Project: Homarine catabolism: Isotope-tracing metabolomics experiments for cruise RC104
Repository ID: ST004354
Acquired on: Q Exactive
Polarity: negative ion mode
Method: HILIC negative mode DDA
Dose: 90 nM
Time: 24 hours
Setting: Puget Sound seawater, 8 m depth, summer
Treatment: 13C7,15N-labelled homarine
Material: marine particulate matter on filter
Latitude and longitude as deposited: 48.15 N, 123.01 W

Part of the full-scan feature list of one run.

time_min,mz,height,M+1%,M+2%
9.49,220.819,2.0e4,-,-
9.49,99.925,1.7e4,-,-
9.51,173.046,2.9e4,-,-
9.51,286.189,2.0e4,-,-
9.51,104.024,1.9e4,-,-
9.51,302.007,1.5e4,-,-
9.52,148.051,1.2e5,-,-
9.52,123.055,1.1e5,-,-
9.52,150.066,1.0e5,-,-
9.52,157.051,7.4e4,-,-
9.52,212.874,6.5e4,-,-
9.52,86.023,6.3e4,-,-
9.52,211.279,6.0e4,-,-
9.52,175.062,5.9e4,-,-
9.52,97.039,5.3e4,-,-
9.52,275.760,4.5e4,-,-
9.52,114.018,3.7e4,-,-
9.52,187.062,2.9e4,-,-
9.52,161.046,2.8e4,-,-
9.52,146.024,2.7e4,-,-
9.52,258.182,2.3e4,-,-
9.52,156.056,2.0e4,-,-
9.52,150.030,1.8e4,-,-
9.52,147.030,1.6e4,-,-
9.55,82.029,1.1e5,-,-
9.55,68.013,8.7e4,-,-
9.55,138.066,6.4e4,-,-
9.55,99.019,4.9e4,-,-
9.55,354.877,4.8e4,-,-
9.55,300.684,3.8e4,-,-
9.55,110.043,2.7e4,-,-
9.55,96.008,2.4e4,-,-
9.55,113.034,2.3e4,-,-
9.55,100.039,2.3e4,-,-
9.55,80.929,1.7e4,-,-
9.55,160.848,1.6e4,-,-
9.57,282.084,9.8e4,-,-
9.57,177.077,3.9e4,-,-
9.57,94.913,3.7e4,-,-
9.57,138.030,2.6e4,-,-
